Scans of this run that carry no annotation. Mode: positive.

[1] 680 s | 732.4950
335.2221 121
551.3115 169
608.3985 100
647.4301 174
648.4189 101
663.4478 266
688.4816 129
728.4879 938
729.4896 999
730.4966 410

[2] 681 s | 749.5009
495.2663 584
496.2693 310
551.3284 999
552.3380 461
607.4038 538
608.3898 514
663.4688 450
685.4296 547
686.4313 271
705.5089 319

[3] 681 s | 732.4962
495.2690 72
551.3268 169
552.3343 85
607.3983 184
647.4308 168
648.4226 86
728.4836 999
728.6112 68
729.4880 945
730.4934 454

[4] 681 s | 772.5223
337.1480 177
495.2663 513
551.3269 999
605.4042 187
607.3890 605
608.3902 413
663.4550 309
727.4671 394
728.4957 507
769.5170 234

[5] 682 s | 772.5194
297.2749 311
495.2621 246
534.9711 260
551.3466 505
552.3256 402
607.3906 658
619.3889 280
727.4932 501
728.4787 999
729.4809 252

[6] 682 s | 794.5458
433.3066 462
495.2639 423
551.3261 991
607.3961 999
608.3995 444
663.4624 592
705.4989 859
706.5126 425
727.4903 580
791.5913 346

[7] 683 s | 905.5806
245.1040 280
299.0717 196
321.0970 177
359.0397 183
430.0956 138
484.3654 127
901.7886 130
903.5634 320
903.6219 400
905.5724 999

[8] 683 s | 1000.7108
272.0698 132
309.2875 114
337.0681 108
337.1258 145
358.0677 116
377.1262 155
434.1801 214
997.1614 99
998.6895 253
1000.7045 999

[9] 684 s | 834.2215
281.0512 283
285.0058 248
299.0615 312
355.0718 527
356.0693 329
357.0740 357
359.0264 445
371.0975 246
579.3633 435
705.5034 999

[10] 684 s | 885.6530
177.1004 97
181.1407 75
187.0763 95
247.1344 73
366.1834 93
650.4806 138
683.1011 75
882.5896 93
884.1123 96
885.6566 999

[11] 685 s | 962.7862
258.1654 105
293.1721 116
309.2793 606
310.2784 306
311.2931 999
312.2986 275
705.5094 100
960.1942 101
960.6644 203
962.7788 152

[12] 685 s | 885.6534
178.1015 69
179.0998 110
182.1379 60
182.2011 93
183.1198 65
306.1393 62
593.2730 68
604.4651 63
773.5374 76
885.6626 999

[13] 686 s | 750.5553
327.0781 103
453.2234 140
579.3586 435
580.3589 270
619.4248 86
705.4980 999
706.5023 581
707.5016 338
708.5517 75
747.6045 155

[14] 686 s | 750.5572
305.1017 90
453.2189 182
579.3589 799
580.3542 212
705.5002 999
706.4984 604
707.5023 91
707.5463 86
747.5847 124
748.6065 92

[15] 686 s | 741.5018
198.9726 110
289.2080 48
317.1477 58
467.2279 55
580.3641 52
601.4335 47
721.5154 46
737.5886 63
739.4573 316
741.4960 999

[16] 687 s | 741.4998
198.9677 43
239.0952 40
277.1353 34
324.1756 34
532.5118 36
543.4122 33
580.3429 41
650.5186 33
739.4551 239
741.5020 999

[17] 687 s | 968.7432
262.1356 76
309.2804 121
311.2884 113
313.3024 117
355.3434 85
687.2241 79
741.4732 90
889.7181 113
912.6600 69
968.7383 999

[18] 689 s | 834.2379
239.0932 479
281.0474 210
299.0640 508
355.0722 999
356.0710 371
357.0718 234
359.0309 280
415.0412 252
705.4990 495
706.5005 179

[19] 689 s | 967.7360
251.1655 89
262.1108 87
309.2786 488
310.2827 114
311.2827 202
312.2961 374
313.3141 92
390.1496 107
728.5037 100
967.7407 999

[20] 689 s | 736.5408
309.1985 220
579.3536 371
593.3694 886
667.7573 243
686.4752 262
719.5193 999
720.5277 999
721.5353 213
733.5757 441
734.6119 220

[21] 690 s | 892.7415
225.1502 73
283.2629 950
284.2672 169
311.2920 999
312.2981 102
443.3735 85
551.2177 96
611.2578 96
890.6345 118
892.7316 129

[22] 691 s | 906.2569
221.0826 281
239.0931 465
299.0610 480
341.0175 389
355.0703 999
356.0713 329
359.0265 792
429.0889 919
430.0880 466
431.0892 278

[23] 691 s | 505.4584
285.0024 135
379.9854 92
399.2343 213
474.4181 98
485.4919 113
502.3515 91
502.4191 128
502.9966 68
503.2950 155
505.4619 999

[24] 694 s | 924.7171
217.1090 138
219.1090 53
312.3045 50
359.0378 34
866.6703 100
867.6720 47
920.6454 38
922.0071 999
923.0068 300
924.7141 210

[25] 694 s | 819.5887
421.2060 70
579.3608 169
580.3494 66
662.5264 80
705.4927 372
706.5372 111
707.4631 123
817.5745 327
817.6609 80
819.5938 999

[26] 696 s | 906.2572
221.0847 231
225.0419 207
239.0950 333
299.0588 460
355.0702 999
356.0703 450
359.0296 670
415.0361 270
429.0895 816
430.0881 233

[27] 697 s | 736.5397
198.9751 91
453.2167 180
467.2284 186
579.3555 218
580.3735 126
593.3766 304
594.4019 101
719.5188 999
720.5220 534
721.5280 297

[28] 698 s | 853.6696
285.2675 115
311.2942 157
357.0648 95
706.4968 98
720.5194 111
727.4772 217
808.0151 124
835.5146 107
851.5565 176
853.6716 999

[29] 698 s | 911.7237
240.0968 360
299.0613 566
355.0701 775
356.0705 479
357.0672 373
359.0301 510
430.0849 472
431.0878 630
909.7153 341
911.7318 999

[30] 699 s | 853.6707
217.1915 65
283.2653 140
311.2993 108
355.0686 107
637.2773 64
727.4922 262
728.4861 96
807.9875 104
851.5369 116
853.6692 999

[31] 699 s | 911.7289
299.0617 778
311.1134 670
341.0145 506
355.0670 967
356.0705 865
357.0686 725
359.0271 660
360.0289 618
909.7114 698
911.7225 999

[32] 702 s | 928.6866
233.0801 58
381.1659 56
552.2518 52
647.3625 57
924.7125 117
925.5372 69
925.7522 73
926.5483 91
926.6610 141
928.6871 999

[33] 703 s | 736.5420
198.9756 42
453.2142 81
579.3571 199
580.3577 67
581.3646 39
593.3755 288
594.3765 119
719.5165 999
720.5177 432
721.5157 113

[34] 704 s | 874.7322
283.2626 75
309.2782 790
310.2821 175
311.2951 999
312.2961 198
325.3105 52
337.3093 56
741.4978 65
873.0936 45
874.7249 119

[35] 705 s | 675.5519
215.0384 54
217.1154 62
223.0671 58
251.2410 76
345.1842 62
377.2635 64
642.5162 77
672.5460 115
673.4263 95
675.5500 999

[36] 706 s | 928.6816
363.1609 67
542.2244 74
627.2573 64
628.2614 76
630.2570 63
907.5338 73
925.5447 218
926.5386 294
926.6605 120
928.6825 999

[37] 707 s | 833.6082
221.0869 79
268.0897 62
285.0941 146
719.5102 167
797.6279 78
797.6825 68
798.6211 118
831.5875 253
831.6507 119
833.6115 999

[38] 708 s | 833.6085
267.0838 110
268.0943 63
285.0962 210
579.3537 119
706.4907 62
719.5046 76
773.5930 58
831.5928 186
831.6625 78
833.6089 999

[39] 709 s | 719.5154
195.0029 771
453.2222 721
523.4716 352
524.4730 308
579.3574 726
593.3716 753
594.3834 195
705.4971 999
706.5054 289
719.5183 874

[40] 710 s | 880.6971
288.2430 196
307.1172 210
322.2169 253
381.1536 230
413.2724 219
598.5000 200
741.4901 999
742.4881 304
847.6005 281
880.7039 440

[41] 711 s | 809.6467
224.2049 51
312.2983 64
597.5030 48
639.4844 47
719.5166 121
739.4601 75
740.4437 67
741.5024 218
742.4976 68
809.6448 999

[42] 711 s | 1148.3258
299.0653 305
355.0736 999
356.0722 586
359.0246 350
360.0282 198
371.1022 804
372.1049 279
429.0841 536
430.0912 466
445.1198 258

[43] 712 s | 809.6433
184.0683 68
215.1442 65
312.3028 70
593.3691 92
720.4993 67
740.4577 117
741.4975 241
742.5303 72
805.5952 82
809.6443 999

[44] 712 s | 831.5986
223.1020 70
249.0735 205
267.0862 209
285.1004 75
309.2777 295
311.2923 110
579.3601 73
719.4946 123
720.5212 68
831.5911 999

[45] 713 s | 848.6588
300.0593 105
705.4940 146
706.4981 156
719.5210 159
720.5271 165
807.9971 163
831.6385 99
845.6664 117
846.6263 139
848.6572 999

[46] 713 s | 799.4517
283.2663 130
593.3776 118
621.2003 128
707.4786 114
719.5165 137
720.5198 153
741.5001 999
742.4977 441
743.5015 205
797.7695 112

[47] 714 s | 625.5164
313.1852 77
347.2188 999
350.2319 158
355.0754 84
485.3696 76
486.1260 76
526.9764 95
544.2008 116
585.5328 87
623.5424 111

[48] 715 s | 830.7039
221.0809 218
249.0794 160
267.0874 539
285.0979 102
309.2790 999
310.2800 167
311.2913 963
312.2956 87
705.5022 173
827.6628 89

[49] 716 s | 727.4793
207.2099 28
269.2498 26
377.3268 27
538.5741 27
541.4424 27
581.3690 33
640.4050 29
706.5005 50
707.5004 38
727.4818 999

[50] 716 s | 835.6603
285.0938 49
311.2953 69
312.3025 41
313.3036 35
719.5106 37
720.5238 50
831.6121 45
831.7056 55
833.6104 251
835.6606 999

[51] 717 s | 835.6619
267.0888 60
309.2810 55
310.2827 38
311.2926 31
312.3013 60
719.5120 42
720.5191 45
832.7314 30
833.6115 212
835.6615 999

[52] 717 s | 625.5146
225.0618 52
239.0896 48
346.1801 60
347.2201 999
348.2169 131
607.3835 54
622.5405 50
622.6551 62
623.6407 58
625.5055 112

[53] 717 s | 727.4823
189.0877 27
537.4764 43
666.0787 34
693.5098 29
724.8027 31
725.4789 29
725.5374 62
725.6149 37
725.6843 32
727.4821 999

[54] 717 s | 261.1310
183.0885 94
218.1447 92
222.1587 99
226.1203 102
261.1292 999

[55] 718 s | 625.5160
347.2189 999
348.2197 220
349.2304 148
355.0681 86
581.5016 97
622.4783 85
622.5475 115
623.3088 86
623.5268 113
625.5131 171

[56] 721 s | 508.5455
169.0001 40
207.1396 33
233.1051 51
259.0572 50
306.1379 49
312.3237 45
393.2142 46
463.3431 34
506.4796 105
508.5444 999

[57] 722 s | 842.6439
246.1495 27
265.1809 26
352.2169 27
593.3797 30
622.4918 26
720.5051 48
827.5229 27
840.5685 43
840.6299 186
842.6455 999

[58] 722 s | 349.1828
215.1276 60
247.0274 43
248.1377 67
347.1659 118
349.1817 999

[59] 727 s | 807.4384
184.0738 83
198.9734 112
523.4780 48
605.5460 49
625.5123 55
739.4515 999
740.4525 223
741.4549 82
749.5065 93
803.8840 46

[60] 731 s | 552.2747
152.9167 517
239.2353 572
299.2556 914
324.9583 999
358.9926 461
386.9480 555
397.9710 662
406.9663 747
461.3208 482
463.2990 448

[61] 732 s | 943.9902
217.0826 139
523.4634 145
524.5088 102
591.5939 128
651.3823 111
664.6285 151
665.8019 106
680.6115 136
682.6328 235
943.9965 999

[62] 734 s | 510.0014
180.0419 326
214.9238 553
316.9938 432
323.0274 379
323.9204 347
334.1269 354
349.9736 457
386.4742 404
424.4759 999
487.4354 361

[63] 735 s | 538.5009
329.1315 425
338.0239 459
376.4515 438
385.9083 515
410.1567 599
424.4795 999
424.9803 480
433.2684 438
442.4860 663
451.4883 893

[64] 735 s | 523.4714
227.0325 415
299.0120 575
319.8162 495
339.9827 698
387.9673 490
390.7657 500
433.4701 420
433.9517 570
453.9630 481
454.9391 999

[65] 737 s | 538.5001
213.9305 508
314.0608 468
340.2731 464
381.3083 424
424.4716 999
437.7204 464
442.4832 473
451.4930 558
454.2519 419
458.1750 500

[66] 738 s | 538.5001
232.9247 478
374.7550 573
386.4699 734
433.4745 592
442.9840 488
451.4885 999
454.7483 592
454.9386 478
489.4890 521
515.2418 483

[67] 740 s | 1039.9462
480.4875 131
757.5928 130
842.3990 129
921.9932 261
977.9332 124
995.9465 408
1005.9672 229
1021.9486 999
1022.9393 358
1039.9465 603

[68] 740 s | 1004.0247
283.9144 107
482.2069 114
547.2200 122
737.1685 111
804.3022 109
858.7563 108
943.9927 999
944.9905 303
965.8624 107
1001.9445 143

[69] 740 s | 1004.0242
472.7979 147
477.7777 145
709.6294 158
720.6111 177
745.7523 218
783.5546 150
844.0182 143
922.0218 198
943.9924 999
959.5048 143

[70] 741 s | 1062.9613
230.8927 500
917.9527 185
922.0222 224
977.9485 397
995.9579 335
1005.9760 343
1021.9232 979
1022.9385 202
1039.9469 999
1040.9487 285

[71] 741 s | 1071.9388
614.0522 221
916.7158 203
922.0052 233
1011.9018 772
1012.9070 238
1013.9232 312
1029.9180 999
1047.9249 532
1048.9138 332
1049.9246 449

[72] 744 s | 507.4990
292.8341 434
311.2887 445
395.9900 580
424.4770 942
433.4674 520
441.4785 434
442.4787 999
451.4916 859
453.9445 430
480.4828 607

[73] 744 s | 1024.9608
355.1670 201
922.0089 300
943.9900 201
983.9265 652
985.9045 250
1001.9437 999
1003.9289 544
1005.9648 336
1011.9376 404
1012.9296 188

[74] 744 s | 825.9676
413.9365 70
511.7650 105
547.7072 80
588.2432 83
605.1581 62
636.4423 67
644.6219 64
680.7566 74
822.0092 80
825.9674 999

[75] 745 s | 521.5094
386.4776 516
386.9810 586
395.4831 707
424.4720 902
425.3409 410
433.4902 840
442.9925 595
451.4873 460
480.4765 999
498.4864 471

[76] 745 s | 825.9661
492.0812 112
553.3712 119
592.9178 150
627.9017 102
635.4717 140
639.6819 103
640.6060 106
662.9670 111
822.0110 241
825.9647 999

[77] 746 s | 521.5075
247.0230 207
321.9697 178
383.9205 188
389.7835 181
395.4807 999
433.4786 186
442.4880 281
451.4955 348
480.4718 394
511.9256 181

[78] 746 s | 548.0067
256.9490 887
356.4412 668
375.9853 643
404.4730 637
423.4589 612
431.4791 674
433.9384 849
442.4821 999
453.9692 612
545.9502 849

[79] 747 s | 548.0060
267.9952 565
301.0119 559
334.8954 576
387.2836 684
402.2979 614
424.4757 744
442.0242 966
453.9629 999
473.0163 755
545.9470 771

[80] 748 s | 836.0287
425.7241 167
506.6645 177
521.4525 235
522.0830 194
618.6090 138
652.6746 138
656.8723 131
807.9970 999
813.8068 184
836.0285 589

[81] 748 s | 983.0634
367.8527 156
587.7872 176
700.2221 111
813.0413 110
862.6225 97
922.0063 999
922.0950 200
923.0076 95
944.0082 172
944.9648 106

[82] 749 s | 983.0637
322.9574 142
342.0060 118
444.7315 118
449.2886 165
690.7333 136
697.2045 139
700.0576 112
922.0081 999
923.0135 290
923.0934 124

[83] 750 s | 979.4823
388.9883 109
526.9705 108
614.7833 130
624.7355 138
687.6238 173
696.6270 167
768.3637 109
789.9749 178
809.6155 133
922.0104 999

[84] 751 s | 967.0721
444.9782 111
452.9248 121
684.8251 90
755.6868 89
790.9893 95
796.7898 88
850.2687 97
902.0127 89
922.0076 999
922.9962 113

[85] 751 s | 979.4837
365.9094 172
525.8389 164
543.8502 111
629.7805 145
793.1601 117
798.5353 107
915.8922 101
922.0117 999
923.0146 194
959.9782 108

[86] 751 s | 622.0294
262.9742 135
289.1411 135
353.9619 132
376.3458 118
441.4541 117
444.3540 122
477.9877 179
523.1870 174
540.0146 184
622.0273 999

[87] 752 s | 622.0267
195.0035 95
320.9679 104
339.2113 93
439.8702 138
517.1311 124
540.0123 255
540.3957 111
554.7056 121
565.8168 93
622.0249 999

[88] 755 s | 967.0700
316.9304 180
353.3136 141
442.4923 166
789.9991 215
792.0165 194
901.9823 214
922.0191 999
922.5292 198
923.0309 219
949.4756 295

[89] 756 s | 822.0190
332.9687 171
360.8984 173
376.8720 199
377.1567 208
554.1823 229
573.2340 180
608.3293 180
689.9917 173
691.8594 208
822.0226 999

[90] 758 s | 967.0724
393.3349 134
406.9852 119
476.0070 122
519.5021 134
726.6648 147
779.1342 186
809.6245 129
922.0066 999
923.0535 131
950.5101 118

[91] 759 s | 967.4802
365.1135 137
449.8638 126
510.5190 127
518.9964 137
519.4803 90
605.7745 106
766.6794 100
806.8556 93
922.0127 999
923.0312 227

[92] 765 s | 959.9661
366.4141 242
373.3909 205
498.4850 176
507.4922 157
610.8763 139
679.3772 194
750.9739 159
789.9839 159
922.0203 308
957.9962 999

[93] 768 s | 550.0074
166.9399 806
229.9205 757
235.0498 678
359.9425 592
375.9893 899
376.4617 557
423.2024 542
424.4625 535
460.4860 514
478.4634 999

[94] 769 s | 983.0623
416.4637 72
497.0167 109
500.2810 73
573.8539 98
724.9113 97
922.0024 999
922.0980 85
923.0198 164
924.0096 111
943.9682 115

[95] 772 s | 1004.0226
460.3391 49
508.0156 65
538.5052 100
538.5401 71
593.7832 60
635.9648 50
654.2955 54
878.5933 63
943.9890 999
945.0052 136

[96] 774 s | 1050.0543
645.9618 199
723.0739 129
829.9768 154
865.1559 140
922.0010 999
937.9411 133
943.9598 137
994.7721 154
1011.9083 325
1013.9382 245

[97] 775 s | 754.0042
394.9926 133
427.7956 126
476.8311 122
491.8753 115
501.8024 141
566.8914 119
588.3849 130
711.9580 999
713.9554 250
733.9222 122

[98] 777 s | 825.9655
407.6894 81
457.8997 86
472.7904 119
529.8334 76
613.0009 93
682.9302 75
729.0423 86
822.0307 95
823.0085 120
825.9710 999

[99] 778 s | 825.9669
478.9554 50
509.1769 67
657.8842 86
657.9644 62
665.7838 56
698.9557 50
707.8818 61
754.9848 58
822.0045 158
825.9680 999

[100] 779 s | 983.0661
280.1270 76
364.2803 79
378.1089 80
584.9064 86
681.7555 84
749.3640 112
792.8780 85
922.0051 999
923.0082 169
944.0201 174

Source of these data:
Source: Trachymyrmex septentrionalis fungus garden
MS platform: maXis
This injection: material: fungus garden; extract: dichloromethane/methanol; method: C18 reversed phase, ESI, maXis Q-TOF
Dataset: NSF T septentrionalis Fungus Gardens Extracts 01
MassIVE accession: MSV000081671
